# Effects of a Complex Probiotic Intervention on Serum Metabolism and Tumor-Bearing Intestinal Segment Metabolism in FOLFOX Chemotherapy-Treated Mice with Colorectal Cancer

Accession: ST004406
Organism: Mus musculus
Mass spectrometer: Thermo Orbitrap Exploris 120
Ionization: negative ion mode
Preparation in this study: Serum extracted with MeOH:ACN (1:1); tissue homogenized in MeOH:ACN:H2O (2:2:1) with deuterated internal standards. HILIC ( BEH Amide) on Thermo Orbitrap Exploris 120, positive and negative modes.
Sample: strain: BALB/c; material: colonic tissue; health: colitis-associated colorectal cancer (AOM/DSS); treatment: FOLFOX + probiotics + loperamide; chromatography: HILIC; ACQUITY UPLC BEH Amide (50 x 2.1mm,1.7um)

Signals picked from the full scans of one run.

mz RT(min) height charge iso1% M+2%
393.133 2.51 2.5e5 - - -
435.160 2.51 2.2e5 - - -
267.025 2.51 1.9e5 - - -
199.072 2.51 1.9e5 - - -
113.035 2.51 1.9e5 - - -
534.166 2.51 1.7e5 - - -
213.051 2.51 1.5e5 - - -
340.055 2.51 1.4e5 - - -
159.056 2.52 1.6e6 - - -
204.029 2.52 1.1e6 1 11 -
272.061 2.52 1.1e6 - - -
293.175 2.52 1.0e6 1 21 -
283.163 2.52 9.9e5 - - -
206.045 2.52 9.5e5 1 11 -
195.044 2.52 8.0e5 - - -
228.063 2.52 7.8e5 - - -
299.137 2.52 7.8e5 - - -
557.308 2.52 7.5e5 - - -
343.171 2.52 6.6e5 1 23 -
177.990 2.52 6.1e5 - - -
226.082 2.52 6.0e5 - - -
129.019 2.52 5.8e5 - - -
273.065 2.52 5.7e5 - - -
131.084 2.52 5.6e5 - - -
289.103 2.52 5.1e5 - - -
359.148 2.52 5.0e5 - - -
224.067 2.52 4.8e5 - - -
155.046 2.52 4.6e5 - - -
305.055 2.52 4.6e5 1 28 -
336.061 2.52 4.5e5 - - -
333.121 2.52 4.4e5 - - -
292.129 2.52 4.3e5 - - -
124.983 2.52 4.2e5 - - -
379.066 2.52 4.2e5 - - -
328.979 2.52 4.2e5 - - -
368.050 2.52 3.9e5 - - -
289.078 2.52 3.8e5 - - -
356.158 2.52 3.6e5 - - -
345.021 2.52 3.5e5 - - -
226.074 2.52 3.0e5 - - -
227.066 2.52 3.0e5 - - -
269.040 2.52 3.0e5 - - -
393.239 2.52 3.0e5 - - -
286.182 2.52 2.9e5 - - -
344.953 2.52 2.8e5 - - -
255.046 2.52 2.8e5 - - -
261.054 2.52 2.6e5 - - -
321.049 2.52 2.6e5 - - -
306.071 2.52 2.5e5 - - -
256.019 2.52 2.5e5 - - -
240.046 2.52 2.5e5 - - -
212.067 2.52 2.4e5 - - -
352.098 2.52 2.3e5 - - -
401.203 2.52 2.3e5 - - -
215.108 2.52 2.3e5 - - -
308.054 2.52 2.3e5 - - -
256.093 2.52 2.2e5 - - -
215.064 2.52 2.2e5 - - -
194.045 2.52 2.2e5 - - -
508.154 2.52 2.2e5 - - -
196.001 2.52 2.1e5 - - -
319.088 2.52 2.0e5 - - -
429.061 2.52 2.0e5 - - -
125.900 2.52 1.9e5 - - -
272.034 2.52 1.8e5 - - -
85.029 2.52 1.8e5 - - -
170.079 2.52 1.7e5 - - -
161.008 2.52 1.7e5 - - -
258.046 2.52 1.6e5 - - -
443.114 2.52 1.6e5 - - -
82.954 2.52 1.6e5 - - -
362.167 2.52 1.5e5 - - -
202.071 2.52 1.5e5 - - -
243.097 2.52 1.5e5 - - -
259.012 2.52 1.4e5 - - -
291.050 2.52 1.4e5 - - -
236.104 2.52 1.4e5 - - -
175.097 2.52 1.4e5 - - -
285.084 2.53 9.3e5 1 14 -
237.972 2.53 8.0e5 - - -
221.092 2.53 5.7e5 - - -
288.059 2.53 5.2e5 - - -
301.058 2.53 4.9e5 - - -
318.112 2.53 4.5e5 - - -
234.998 2.53 3.7e5 - - -
167.020 2.53 3.2e5 - - -
304.033 2.53 2.9e5 - - -
374.084 2.53 2.9e5 - - -
150.022 2.53 2.9e5 - - -
273.100 2.53 2.8e5 - - -
219.080 2.53 2.6e5 - - -
302.054 2.53 2.5e5 - - -
373.208 2.53 2.2e5 - - -
266.041 2.53 2.1e5 - - -
150.015 2.53 2.0e5 - - -
250.972 2.53 1.7e5 - - -
346.190 2.53 1.7e5 - - -
416.166 2.53 1.7e5 - - -
241.038 2.53 1.7e5 - - -
291.094 2.53 1.7e5 - - -
